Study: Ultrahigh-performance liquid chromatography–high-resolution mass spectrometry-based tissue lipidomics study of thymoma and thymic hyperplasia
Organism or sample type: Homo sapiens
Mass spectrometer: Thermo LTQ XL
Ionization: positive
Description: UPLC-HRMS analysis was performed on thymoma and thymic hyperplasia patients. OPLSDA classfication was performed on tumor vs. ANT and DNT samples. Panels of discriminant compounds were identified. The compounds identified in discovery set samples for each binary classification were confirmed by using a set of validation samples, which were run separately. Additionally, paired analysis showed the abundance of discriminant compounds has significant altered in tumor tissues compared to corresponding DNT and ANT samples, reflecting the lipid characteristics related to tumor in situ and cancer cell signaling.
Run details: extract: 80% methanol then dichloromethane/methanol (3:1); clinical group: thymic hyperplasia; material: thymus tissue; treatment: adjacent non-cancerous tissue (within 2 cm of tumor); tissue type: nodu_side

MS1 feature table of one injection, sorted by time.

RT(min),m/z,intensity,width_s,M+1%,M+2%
5.74,494.492,6.0e4,7,32,-
5.74,1192.801,4.1e4,8,81,37
5.74,756.530,2.2e4,12,48,-
5.75,586.437,3.0e4,7,29,-
5.75,842.588,1.1e4,18,69,-
5.77,772.526,4.9e4,9,53,13
5.77,836.541,2.4e4,16,68,-
5.77,756.601,1.4e4,12,-,-
5.77,783.551,1.3e4,7,-,-
5.77,756.494,1.3e4,8,-,-
5.77,778.535,1.2e4,29,-,-
5.78,369.351,5.7e4,18,-,-
5.78,545.459,1.7e4,10,-,-
5.78,1154.720,1.4e4,5,-,-
5.80,100.288,1.7e4,8,-,-
5.80,572.487,1.2e4,13,53,-
5.81,790.574,7.0e4,13,43,12
5.81,544.456,6.2e4,8,23,-
5.81,878.616,2.8e4,11,49,-
5.81,808.509,1.4e4,16,-,-
5.81,338.330,1.1e4,17,-,-
5.83,686.556,2.0e4,8,30,-
5.83,822.526,1.1e4,11,51,-
5.85,198.119,2.3e4,17,-,-
5.85,742.564,1.9e4,10,-,-
5.86,199.994,1.4e4,6,-,-
5.86,370.355,1.4e4,17,-,-
5.86,385.342,1.3e4,19,-,-
5.88,807.600,4.9e4,10,60,-
5.88,742.529,2.0e4,10,-,-
5.88,201.645,1.9e4,11,32,-
5.88,782.538,1.9e4,7,-,-
5.88,809.565,1.3e4,6,-,-
5.88,844.524,1.1e4,7,71,-
5.89,828.549,3.0e4,11,63,-
5.89,198.121,2.4e4,5,-,-
5.89,422.761,1.3e4,5,-,-
5.91,790.539,4.8e4,12,49,-
5.91,806.494,2.6e4,9,58,-
5.91,767.687,2.6e4,17,52,20
5.91,1026.682,2.4e4,11,30,-
5.91,199.991,1.7e4,7,-,-
5.91,806.477,1.6e4,6,45,-
5.91,806.459,1.5e4,9,60,-
5.92,1194.816,6.1e4,9,89,33
5.92,806.623,3.8e4,9,51,30
5.92,806.514,3.7e4,8,37,-
5.92,806.526,3.4e4,12,40,33
5.92,806.641,3.3e4,10,52,35
5.92,722.511,3.2e4,11,-,-
5.92,807.514,1.9e4,8,60,-
5.92,1041.702,1.7e4,10,69,33
5.92,384.328,1.3e4,8,-,-
5.94,790.558,4.5e4,6,-,-
5.94,747.514,1.7e4,9,-,-
5.95,877.562,9.7e4,20,-,-
5.95,691.574,3.5e4,8,34,-
5.95,782.609,1.6e4,13,-,-
5.95,766.560,1.5e4,14,-,-
5.97,554.477,4.5e4,7,32,-
5.98,746.512,2.4e4,10,-,-
5.98,198.124,2.0e4,6,-,-
5.98,384.360,1.9e4,20,-,-
5.98,791.560,1.8e4,9,-,-
6.00,786.527,9.3e4,22,-,-
6.00,431.411,1.4e4,13,-,-
6.00,832.551,1.2e4,7,61,-
6.01,904.590,9.2e4,6,31,13
6.01,492.476,3.0e4,6,26,-
6.01,555.544,1.6e4,4,-,-
6.03,532.468,1.4e4,6,-,-
6.06,890.573,4.9e4,10,72,14
6.06,703.762,1.7e4,3,-,-
6.06,841.524,1.1e4,4,-,-
6.06,743.577,1.1e4,8,-,-
6.08,707.557,3.0e4,4,-,-
6.08,703.402,2.2e4,14,118,-
6.08,750.562,1.8e4,9,-,-
6.08,338.330,1.6e4,5,-,-
6.08,704.733,1.3e4,11,-,-
6.09,703.465,5.4e4,12,38,26
6.09,722.545,4.8e4,10,-,-
6.09,703.395,2.6e4,6,98,-
6.09,816.587,1.7e4,17,51,-
6.09,742.540,1.6e4,5,-,-
6.09,715.058,1.4e4,12,-,-
6.09,704.023,1.4e4,13,-,-
6.09,704.135,1.2e4,7,172,-
6.11,715.550,5.4e4,12,89,-
6.11,1066.836,3.0e4,9,-,-
6.11,703.375,2.6e4,13,50,-
6.11,199.997,2.3e4,8,-,-
6.11,704.387,2.2e4,10,-,-
6.11,768.577,2.1e4,11,-,-
6.11,1073.830,2.1e4,11,124,-
6.11,704.456,2.0e4,5,-,-
6.11,705.751,2.0e4,13,49,-
6.11,703.319,1.7e4,8,-,-
6.11,706.503,1.5e4,4,-,-
6.11,703.234,1.4e4,9,-,-
